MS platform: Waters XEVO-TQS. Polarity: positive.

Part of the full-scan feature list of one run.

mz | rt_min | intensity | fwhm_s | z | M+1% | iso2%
227.046 | 1.58 | 1.1e8 | 8 | - | - | -
227.239 | 1.58 | 1.1e8 | 8 | - | - | -
227.175 | 1.58 | 1.1e8 | 8 | - | - | -
226.982 | 1.58 | 1.0e8 | 8 | - | - | -
227.303 | 1.58 | 1.0e8 | 8 | - | - | -
227.110 | 1.58 | 1.0e8 | 8 | - | - | -
227.367 | 1.58 | 9.6e7 | 8 | - | - | -
227.431 | 1.58 | 9.4e7 | 8 | - | - | -
226.918 | 1.58 | 9.2e7 | 8 | - | - | -
226.854 | 1.58 | 9.2e7 | 8 | - | - | -
226.790 | 1.58 | 7.7e7 | 8 | - | - | -
453.196 | 2.33 | 1.3e8 | 12 | - | - | -
453.324 | 2.33 | 1.2e8 | 10 | - | - | -
453.132 | 2.33 | 1.2e8 | 12 | - | - | -
453.388 | 2.33 | 1.2e8 | 10 | - | - | -
453.260 | 2.33 | 1.1e8 | 10 | - | - | -
453.516 | 2.33 | 1.1e8 | 8 | - | - | -
453.068 | 2.33 | 1.1e8 | 8 | - | - | -
453.004 | 2.33 | 1.0e8 | 12 | - | - | -
523.814 | 6.27 | 1.3e8 | 10 | - | - | -
700.255 | 6.27 | 1.3e8 | 12 | - | - | -
523.878 | 6.27 | 1.3e8 | 10 | - | - | -
523.942 | 6.27 | 1.3e8 | 10 | - | - | -
524.006 | 6.27 | 1.3e8 | 10 | - | - | -
524.070 | 6.27 | 1.3e8 | 10 | - | - | -
524.134 | 6.27 | 1.3e8 | 10 | - | - | -
700.191 | 6.27 | 1.3e8 | 12 | - | - | -
700.127 | 6.27 | 1.3e8 | 12 | - | - | -
700.063 | 6.27 | 1.3e8 | 14 | - | - | -
524.199 | 6.27 | 1.3e8 | 10 | - | - | -
524.263 | 6.27 | 1.3e8 | 10 | - | - | -
524.327 | 6.27 | 1.3e8 | 10 | - | - | -
524.390 | 6.27 | 1.3e8 | 10 | - | - | -
524.455 | 6.27 | 1.3e8 | 10 | - | - | -
524.519 | 6.27 | 1.3e8 | 10 | - | - | -
524.583 | 6.27 | 1.3e8 | 12 | - | - | -
700.448 | 6.27 | 1.3e8 | 10 | - | - | -
700.319 | 6.27 | 1.3e8 | 12 | - | - | -
612.932 | 6.27 | 1.3e8 | 6 | - | - | -
612.868 | 6.27 | 1.3e8 | 6 | - | - | -
612.804 | 6.27 | 1.3e8 | 6 | - | - | -
612.740 | 6.27 | 1.3e8 | 6 | - | - | -
612.676 | 6.27 | 1.3e8 | 6 | - | - | -
612.612 | 6.27 | 1.3e8 | 12 | - | - | -
612.548 | 6.27 | 1.3e8 | 6 | - | - | -
612.420 | 6.27 | 1.3e8 | 8 | - | - | -
612.356 | 6.27 | 1.3e8 | 8 | - | - | -
611.844 | 6.27 | 1.3e8 | 6 | - | - | -
611.908 | 6.27 | 1.3e8 | 8 | - | - | -
612.292 | 6.27 | 1.3e8 | 8 | - | - | -
612.228 | 6.27 | 1.3e8 | 8 | - | - | -
567.797 | 6.27 | 1.3e8 | 10 | - | - | -
567.862 | 6.27 | 1.3e8 | 8 | - | - | -
567.926 | 6.27 | 1.3e8 | 8 | - | - | -
567.990 | 6.27 | 1.3e8 | 8 | - | - | -
568.054 | 6.27 | 1.3e8 | 8 | - | - | -
568.118 | 6.27 | 1.3e8 | 8 | - | - | -
568.630 | 6.27 | 1.3e8 | 8 | - | - | -
568.246 | 6.27 | 1.3e8 | 8 | - | - | -
568.310 | 6.27 | 1.3e8 | 8 | - | - | -
568.374 | 6.27 | 1.3e8 | 8 | - | - | -
568.438 | 6.27 | 1.3e8 | 8 | - | - | -
568.502 | 6.27 | 1.3e8 | 8 | - | - | -
568.566 | 6.27 | 1.3e8 | 8 | - | - | -
568.182 | 6.27 | 1.3e8 | 8 | - | - | -
656.594 | 6.27 | 1.3e8 | 10 | - | - | -
656.530 | 6.27 | 1.3e8 | 8 | - | - | -
656.466 | 6.27 | 1.3e8 | 8 | - | - | -
656.402 | 6.27 | 1.3e8 | 8 | - | - | -
568.694 | 6.27 | 1.3e8 | 10 | - | - | -
655.954 | 6.27 | 1.3e8 | 8 | - | - | -
568.758 | 6.27 | 1.3e8 | 12 | - | - | -
568.822 | 6.27 | 1.3e8 | 12 | - | - | -
569.014 | 6.27 | 1.3e8 | 10 | - | - | -
656.210 | 6.27 | 1.3e8 | 8 | - | - | -
656.146 | 6.27 | 1.3e8 | 8 | - | - | -
656.082 | 6.27 | 1.3e8 | 8 | - | - | -
656.018 | 6.27 | 1.3e8 | 8 | - | - | -
612.996 | 6.27 | 1.3e8 | 6 | - | - | -
613.060 | 6.27 | 1.3e8 | 6 | - | - | -
613.124 | 6.27 | 1.3e8 | 6 | - | - | -
613.188 | 6.27 | 1.3e8 | 6 | - | - | -
613.380 | 6.27 | 1.3e8 | 6 | - | - | -
613.252 | 6.27 | 1.3e8 | 6 | - | - | -
613.317 | 6.27 | 1.3e8 | 6 | - | - | -
657.234 | 6.27 | 1.3e8 | 12 | - | - | -
611.780 | 6.27 | 1.2e8 | 6 | - | - | -
613.573 | 6.27 | 1.0e8 | 6 | - | - | -
480.215 | 6.27 | 8.3e7 | 12 | - | - | -
655.762 | 6.27 | 7.7e7 | 6 | - | - | -
535.402 | 6.30 | 1.3e8 | 6 | - | - | -
535.466 | 6.30 | 1.3e8 | 6 | - | - | -
512.995 | 6.30 | 1.3e8 | 8 | - | - | -
513.059 | 6.30 | 1.3e8 | 6 | - | - | -
513.122 | 6.30 | 1.3e8 | 6 | - | - | -
513.187 | 6.30 | 1.3e8 | 6 | - | - | -
744.172 | 6.30 | 1.3e8 | 10 | - | - | -
744.108 | 6.30 | 1.3e8 | 10 | - | - | -
743.852 | 6.30 | 1.3e8 | 14 | - | - | -
513.571 | 6.30 | 1.3e8 | 8 | - | - | -
701.664 | 6.30 | 1.3e8 | 8 | - | - | -
513.699 | 6.30 | 1.3e8 | 8 | - | - | -
700.384 | 6.30 | 1.3e8 | 10 | - | - | -
513.507 | 6.30 | 1.3e8 | 8 | - | - | -
513.251 | 6.30 | 1.3e8 | 8 | - | - | -
513.315 | 6.30 | 1.3e8 | 8 | - | - | -
513.379 | 6.30 | 1.3e8 | 8 | - | - | -
513.443 | 6.30 | 1.3e8 | 8 | - | - | -
447.050 | 6.30 | 1.3e8 | 8 | - | - | -
447.178 | 6.30 | 1.3e8 | 8 | - | - | -
447.242 | 6.30 | 1.3e8 | 8 | - | - | -
447.306 | 6.30 | 1.3e8 | 8 | - | - | -
447.370 | 6.30 | 1.3e8 | 8 | - | - | -
447.434 | 6.30 | 1.3e8 | 8 | - | - | -
447.498 | 6.30 | 1.3e8 | 8 | - | - | -
447.562 | 6.30 | 1.3e8 | 8 | - | - | -
833.542 | 6.30 | 1.3e8 | 8 | - | - | -
833.606 | 6.30 | 1.3e8 | 8 | - | - | -
833.670 | 6.30 | 1.3e8 | 8 | - | - | -
789.690 | 6.30 | 1.3e8 | 8 | - | - | -
789.625 | 6.30 | 1.3e8 | 8 | - | - | -
789.561 | 6.30 | 1.3e8 | 8 | - | - | -
789.497 | 6.30 | 1.3e8 | 8 | - | - | -
789.433 | 6.30 | 1.3e8 | 8 | - | - | -
789.369 | 6.30 | 1.3e8 | 8 | - | - | -
789.305 | 6.30 | 1.3e8 | 8 | - | - | -
832.454 | 6.30 | 1.3e8 | 8 | - | - | -
832.518 | 6.30 | 1.3e8 | 8 | - | - | -
832.582 | 6.30 | 1.3e8 | 8 | - | - | -
832.646 | 6.30 | 1.3e8 | 8 | - | - | -
832.390 | 6.30 | 1.3e8 | 8 | - | - | -
832.262 | 6.30 | 1.3e8 | 8 | - | - | -
832.326 | 6.30 | 1.3e8 | 8 | - | - | -
832.198 | 6.30 | 1.3e8 | 8 | - | - | -
832.134 | 6.30 | 1.3e8 | 8 | - | - | -
832.069 | 6.30 | 1.3e8 | 8 | - | - | -
832.005 | 6.30 | 1.3e8 | 8 | - | - | -
831.941 | 6.30 | 1.3e8 | 8 | - | - | -
831.877 | 6.30 | 1.3e8 | 8 | - | - | -
833.478 | 6.30 | 1.3e8 | 8 | - | - | -
833.030 | 6.30 | 1.3e8 | 8 | - | - | -
833.094 | 6.30 | 1.3e8 | 8 | - | - | -
833.158 | 6.30 | 1.3e8 | 8 | - | - | -
833.222 | 6.30 | 1.3e8 | 8 | - | - | -
833.286 | 6.30 | 1.3e8 | 8 | - | - | -
833.350 | 6.30 | 1.3e8 | 8 | - | - | -
833.414 | 6.30 | 1.3e8 | 8 | - | - | -
832.966 | 6.30 | 1.3e8 | 8 | - | - | -
832.710 | 6.30 | 1.3e8 | 8 | - | - | -
832.774 | 6.30 | 1.3e8 | 8 | - | - | -
832.838 | 6.30 | 1.3e8 | 8 | - | - | -
832.902 | 6.30 | 1.3e8 | 8 | - | - | -
490.842 | 6.30 | 1.3e8 | 8 | - | - | -
491.547 | 6.30 | 1.3e8 | 8 | - | - | -
491.611 | 6.30 | 1.3e8 | 8 | - | - | -
491.675 | 6.30 | 1.3e8 | 8 | - | - | -
491.739 | 6.30 | 1.3e8 | 8 | - | - | -
491.803 | 6.30 | 1.3e8 | 8 | - | - | -
744.364 | 6.30 | 1.3e8 | 10 | - | - | -
491.867 | 6.30 | 1.3e8 | 8 | - | - | -
744.300 | 6.30 | 1.3e8 | 10 | - | - | -
744.236 | 6.30 | 1.3e8 | 10 | - | - | -
491.483 | 6.30 | 1.3e8 | 8 | - | - | -
745.645 | 6.30 | 1.3e8 | 8 | - | - | -
490.907 | 6.30 | 1.3e8 | 8 | - | - | -
490.970 | 6.30 | 1.3e8 | 8 | - | - | -
491.035 | 6.30 | 1.3e8 | 8 | - | - | -
491.099 | 6.30 | 1.3e8 | 8 | - | - | -
491.163 | 6.30 | 1.3e8 | 8 | - | - | -
491.227 | 6.30 | 1.3e8 | 8 | - | - | -
744.493 | 6.30 | 1.3e8 | 10 | - | - | -
491.355 | 6.30 | 1.3e8 | 8 | - | - | -
491.419 | 6.30 | 1.3e8 | 8 | - | - | -
491.291 | 6.30 | 1.3e8 | 8 | - | - | -
469.010 | 6.30 | 1.3e8 | 8 | - | - | -
788.345 | 6.30 | 1.3e8 | 12 | - | - | -
469.074 | 6.30 | 1.3e8 | 8 | - | - | -
788.281 | 6.30 | 1.3e8 | 10 | - | - | -
469.138 | 6.30 | 1.3e8 | 8 | - | - | -
788.217 | 6.30 | 1.3e8 | 10 | - | - | -
469.202 | 6.30 | 1.3e8 | 8 | - | - | -
788.153 | 6.30 | 1.3e8 | 8 | - | - | -
469.266 | 6.30 | 1.3e8 | 8 | - | - | -
469.330 | 6.30 | 1.3e8 | 8 | - | - | -
469.395 | 6.30 | 1.3e8 | 8 | - | - | -
788.025 | 6.30 | 1.3e8 | 12 | - | - | -
787.897 | 6.30 | 1.3e8 | 8 | - | - | -
469.459 | 6.30 | 1.3e8 | 8 | - | - | -
469.523 | 6.30 | 1.3e8 | 8 | - | - | -
469.587 | 6.30 | 1.3e8 | 8 | - | - | -
789.241 | 6.30 | 1.3e8 | 8 | - | - | -
789.177 | 6.30 | 1.3e8 | 8 | - | - | -
789.113 | 6.30 | 1.3e8 | 8 | - | - | -
789.049 | 6.30 | 1.3e8 | 8 | - | - | -
788.985 | 6.30 | 1.3e8 | 8 | - | - | -
788.921 | 6.30 | 1.3e8 | 8 | - | - | -
788.857 | 6.30 | 1.3e8 | 8 | - | - | -
788.793 | 6.30 | 1.3e8 | 8 | - | - | -
788.729 | 6.30 | 1.3e8 | 8 | - | - | -
788.665 | 6.30 | 1.3e8 | 8 | - | - | -
468.818 | 6.30 | 1.3e8 | 8 | - | - | -
468.882 | 6.30 | 1.3e8 | 8 | - | - | -
468.946 | 6.30 | 1.3e8 | 8 | - | - | -
788.473 | 6.30 | 1.3e8 | 12 | - | - | -
469.779 | 6.30 | 1.3e8 | 8 | - | - | -
469.715 | 6.30 | 1.3e8 | 8 | - | - | -
469.651 | 6.30 | 1.3e8 | 8 | - | - | -
787.961 | 6.30 | 1.3e8 | 8 | - | - | -
447.114 | 6.30 | 1.3e8 | 8 | - | - | -
833.734 | 6.30 | 1.3e8 | 8 | - | - | -
833.798 | 6.30 | 1.3e8 | 8 | - | - | -
469.907 | 6.30 | 1.3e8 | 8 | - | - | -
469.843 | 6.30 | 1.3e8 | 8 | - | - | -
491.931 | 6.30 | 1.3e8 | 8 | - | - | -
491.995 | 6.30 | 1.3e8 | 8 | - | - | -
447.626 | 6.30 | 1.3e8 | 8 | - | - | -
492.059 | 6.30 | 1.3e8 | 8 | - | - | -
787.833 | 6.30 | 1.3e8 | 8 | - | - | -
469.971 | 6.30 | 1.3e8 | 8 | - | - | -
446.986 | 6.30 | 1.3e8 | 8 | - | - | -
789.882 | 6.30 | 1.3e8 | 8 | - | - | -
490.778 | 6.30 | 1.3e8 | 8 | - | - | -
470.035 | 6.30 | 1.3e8 | 8 | - | - | -
468.754 | 6.30 | 1.2e8 | 8 | - | - | -
701.728 | 6.30 | 1.2e8 | 8 | - | - | -
447.754 | 6.30 | 1.1e8 | 8 | - | - | -
447.818 | 6.30 | 1.1e8 | 8 | - | - | -
116.070 | 6.61 | 1.3e8 | 10 | - | - | -
116.135 | 6.61 | 1.3e8 | 10 | - | - | -
116.199 | 6.61 | 1.3e8 | 10 | - | - | -
116.263 | 6.61 | 1.3e8 | 10 | - | - | -
116.327 | 6.61 | 1.3e8 | 8 | - | - | -
358.694 | 6.61 | 1.3e8 | 175 | - | - | -
358.630 | 6.61 | 1.3e8 | 175 | - | - | -
358.566 | 6.61 | 1.3e8 | 173 | - | - | -
358.502 | 6.61 | 1.3e8 | 171 | - | - | -
359.270 | 6.61 | 1.3e8 | 171 | - | - | -
359.206 | 6.61 | 1.3e8 | 173 | - | - | -
359.142 | 6.61 | 1.3e8 | 173 | - | - | -
359.078 | 6.61 | 1.3e8 | 175 | - | - | -
359.014 | 6.61 | 1.3e8 | 175 | - | - | -
358.950 | 6.61 | 1.3e8 | 175 | - | - | -
358.886 | 6.61 | 1.3e8 | 175 | - | - | -
358.822 | 6.61 | 1.3e8 | 175 | - | - | -
358.758 | 6.61 | 1.3e8 | 175 | - | - | -
360.807 | 6.61 | 1.3e8 | 173 | - | - | -
360.935 | 6.61 | 1.3e8 | 173 | - | - | -
360.871 | 6.61 | 1.3e8 | 171 | - | - | -
115.686 | 6.61 | 1.3e8 | 8 | - | - | -
115.750 | 6.61 | 1.3e8 | 8 | - | - | -
115.814 | 6.61 | 1.3e8 | 10 | - | - | -
115.878 | 6.61 | 1.3e8 | 10 | - | - | -
115.942 | 6.61 | 1.3e8 | 10 | - | - | -
116.006 | 6.61 | 1.3e8 | 10 | - | - | -
115.558 | 6.61 | 1.3e8 | 8 | - | - | -
115.622 | 6.61 | 1.3e8 | 8 | - | - | -
360.999 | 6.61 | 1.3e8 | 173 | - | - | -
116.391 | 6.61 | 1.3e8 | 8 | - | - | -
87.828 | 6.61 | 1.3e8 | 6 | - | - | -
88.020 | 6.61 | 1.3e8 | 8 | - | - | -
87.892 | 6.61 | 1.3e8 | 8 | - | - | -
87.956 | 6.61 | 1.3e8 | 6 | - | - | -
87.764 | 6.61 | 1.3e8 | 6 | - | - | -
87.700 | 6.61 | 1.3e8 | 8 | - | - | -
88.149 | 6.61 | 1.2e8 | 10 | - | - | -
88.085 | 6.61 | 1.2e8 | 8 | - | - | -
87.636 | 6.61 | 1.2e8 | 8 | - | - | -
88.213 | 6.61 | 1.2e8 | 12 | - | - | -
87.572 | 6.61 | 1.0e8 | 6 | - | - | -
87.508 | 6.61 | 9.0e7 | 6 | - | - | -
116.455 | 6.61 | 8.9e7 | 6 | - | - | -
88.277 | 6.61 | 8.8e7 | 6 | - | - | -
360.743 | 6.64 | 1.3e8 | 173 | - | - | -
361.191 | 6.68 | 1.3e8 | 171 | - | - | -
361.127 | 6.68 | 1.3e8 | 171 | - | - | -
359.334 | 6.68 | 1.3e8 | 171 | - | - | -
360.679 | 6.68 | 1.3e8 | 171 | - | - | -
361.063 | 6.68 | 1.3e8 | 171 | - | - | -
361.255 | 6.71 | 1.3e8 | 169 | - | - | -
360.486 | 6.71 | 1.3e8 | 169 | - | - | -
360.550 | 6.71 | 1.3e8 | 169 | - | - | -
360.615 | 6.71 | 1.3e8 | 171 | - | - | -
358.438 | 6.75 | 1.3e8 | 171 | - | - | -
361.319 | 6.78 | 1.3e8 | 169 | - | - | -
359.398 | 6.78 | 1.3e8 | 169 | - | - | -
214.432 | 6.78 | 9.7e7 | 10 | - | - | -
214.560 | 6.78 | 8.4e7 | 14 | - | - | -
214.496 | 6.78 | 8.4e7 | 12 | - | - | -
214.368 | 6.78 | 8.3e7 | 10 | - | - | -
214.624 | 6.78 | 8.0e7 | 14 | - | - | -
125.740 | 6.81 | 1.3e8 | 39 | - | - | -
125.805 | 6.81 | 1.3e8 | 39 | - | - | -
125.869 | 6.81 | 1.3e8 | 39 | - | - | -
125.933 | 6.81 | 1.3e8 | 41 | - | - | -
125.997 | 6.81 | 1.3e8 | 39 | - | - | -
126.061 | 6.81 | 1.3e8 | 39 | - | - | -
126.125 | 6.81 | 1.3e8 | 39 | - | - | -
360.422 | 6.81 | 1.3e8 | 169 | - | - | -
125.612 | 6.81 | 1.3e8 | 33 | - | - | -
126.253 | 6.81 | 1.3e8 | 29 | - | - | -
125.548 | 6.81 | 1.3e8 | 31 | - | - | -
125.484 | 6.81 | 1.2e8 | 27 | - | - | -
126.317 | 6.81 | 9.7e7 | 29 | - | - | -
166.853 | 6.81 | 9.0e7 | 29 | - | - | -
166.981 | 6.81 | 8.8e7 | 29 | - | - | -
167.109 | 6.81 | 8.5e7 | 31 | - | - | -
167.173 | 6.81 | 8.3e7 | 27 | - | - | -
214.688 | 6.81 | 8.2e7 | 20 | - | - | -
214.752 | 6.81 | 8.1e7 | 20 | - | - | -
166.789 | 6.81 | 8.0e7 | 31 | - | - | -
214.944 | 6.81 | 8.0e7 | 20 | - | - | -
214.880 | 6.81 | 7.9e7 | 20 | - | - | -
167.237 | 6.81 | 7.8e7 | 31 | - | - | -
166.661 | 6.81 | 7.7e7 | 31 | - | - | -
215.072 | 6.81 | 7.7e7 | 20 | - | - | -
166.917 | 6.81 | 7.6e7 | 31 | - | - | -
125.676 | 6.85 | 1.3e8 | 33 | - | - | -
126.189 | 6.85 | 1.3e8 | 37 | - | - | -
167.045 | 6.85 | 8.1e7 | 29 | - | - | -
361.319 | 6.92 | 1.3e8 | 169 | - | - | -
521.638 | 6.95 | 1.3e8 | 8 | - | - | -
521.702 | 6.95 | 1.3e8 | 8 | - | - | -
521.766 | 6.95 | 1.3e8 | 8 | - | - | -
521.830 | 6.95 | 1.3e8 | 8 | - | - | -
521.894 | 6.95 | 1.3e8 | 10 | - | - | -
521.958 | 6.95 | 1.3e8 | 8 | - | - | -
521.574 | 6.95 | 1.3e8 | 8 | - | - | -
521.125 | 6.95 | 1.3e8 | 8 | - | - | -
521.189 | 6.95 | 1.3e8 | 8 | - | - | -
521.253 | 6.95 | 1.3e8 | 8 | - | - | -
521.318 | 6.95 | 1.3e8 | 8 | - | - | -
521.381 | 6.95 | 1.3e8 | 10 | - | - | -
521.510 | 6.95 | 1.3e8 | 8 | - | - | -
521.445 | 6.95 | 1.3e8 | 8 | - | - | -
543.853 | 6.95 | 1.3e8 | 6 | - | - | -
543.917 | 6.95 | 1.3e8 | 6 | - | - | -
543.981 | 6.95 | 1.3e8 | 6 | - | - | -
543.789 | 6.95 | 1.3e8 | 8 | - | - | -
542.957 | 6.95 | 1.3e8 | 8 | - | - | -
543.021 | 6.95 | 1.3e8 | 8 | - | - | -
543.725 | 6.95 | 1.3e8 | 8 | - | - | -
543.085 | 6.95 | 1.3e8 | 6 | - | - | -
543.213 | 6.95 | 1.3e8 | 8 | - | - | -
543.277 | 6.95 | 1.3e8 | 8 | - | - | -
543.341 | 6.95 | 1.3e8 | 8 | - | - | -
543.405 | 6.95 | 1.3e8 | 8 | - | - | -
543.469 | 6.95 | 1.3e8 | 8 | - | - | -
543.533 | 6.95 | 1.3e8 | 8 | - | - | -
543.597 | 6.95 | 1.3e8 | 10 | - | - | -
543.661 | 6.95 | 1.3e8 | 8 | - | - | -
543.149 | 6.95 | 1.3e8 | 8 | - | - | -
521.061 | 6.95 | 1.3e8 | 8 | - | - | -
520.933 | 6.95 | 1.3e8 | 8 | - | - | -
520.997 | 6.95 | 1.3e8 | 8 | - | - | -
566.069 | 6.95 | 1.3e8 | 10 | - | - | -
566.005 | 6.95 | 1.3e8 | 8 | - | - | -
564.853 | 6.95 | 1.3e8 | 10 | - | - | -
565.173 | 6.95 | 1.3e8 | 10 | - | - | -
565.813 | 6.95 | 1.3e8 | 8 | - | - | -
564.981 | 6.95 | 1.3e8 | 10 | - | - | -
542.893 | 6.95 | 1.3e8 | 6 | - | - | -
544.045 | 6.95 | 1.3e8 | 8 | - | - | -
520.869 | 6.95 | 1.3e8 | 8 | - | - | -
522.022 | 6.95 | 1.3e8 | 8 | - | - | -
544.109 | 6.95 | 1.3e8 | 8 | - | - | -
542.829 | 6.95 | 1.3e8 | 6 | - | - | -
544.173 | 6.95 | 1.2e8 | 10 | - | - | -
498.973 | 6.98 | 1.3e8 | 8 | - | - | -
499.230 | 6.98 | 1.3e8 | 8 | - | - | -
499.294 | 6.98 | 1.3e8 | 8 | - | - | -
499.358 | 6.98 | 1.3e8 | 8 | - | - | -
499.422 | 6.98 | 1.3e8 | 8 | - | - | -
499.486 | 6.98 | 1.3e8 | 8 | - | - | -
499.614 | 6.98 | 1.3e8 | 8 | - | - | -
499.678 | 6.98 | 1.3e8 | 8 | - | - | -
499.550 | 6.98 | 1.3e8 | 8 | - | - | -
498.909 | 6.98 | 1.3e8 | 10 | - | - | -
848.778 | 6.98 | 1.3e8 | 8 | - | - | -
848.842 | 6.98 | 1.3e8 | 8 | - | - | -
848.906 | 6.98 | 1.3e8 | 8 | - | - | -
848.714 | 6.98 | 1.3e8 | 8 | - | - | -
847.946 | 6.98 | 1.3e8 | 8 | - | - | -
848.010 | 6.98 | 1.3e8 | 8 | - | - | -
848.330 | 6.98 | 1.3e8 | 14 | - | - | -
848.970 | 6.98 | 1.3e8 | 8 | - | - | -
849.354 | 6.98 | 1.3e8 | 8 | - | - | -
849.034 | 6.98 | 1.3e8 | 8 | - | - | -
849.098 | 6.98 | 1.3e8 | 8 | - | - | -
849.162 | 6.98 | 1.3e8 | 8 | - | - | -
849.226 | 6.98 | 1.3e8 | 8 | - | - | -
849.290 | 6.98 | 1.3e8 | 8 | - | - | -
849.610 | 6.98 | 1.3e8 | 8 | - | - | -
849.546 | 6.98 | 1.3e8 | 8 | - | - | -
849.482 | 6.98 | 1.3e8 | 8 | - | - | -
849.418 | 6.98 | 1.3e8 | 8 | - | - | -
849.674 | 6.98 | 1.3e8 | 8 | - | - | -
522.086 | 6.98 | 1.3e8 | 12 | - | - | -
849.738 | 6.98 | 1.3e8 | 8 | - | - | -
520.805 | 6.98 | 1.3e8 | 12 | - | - | -
847.882 | 6.98 | 1.2e8 | 8 | - | - | -
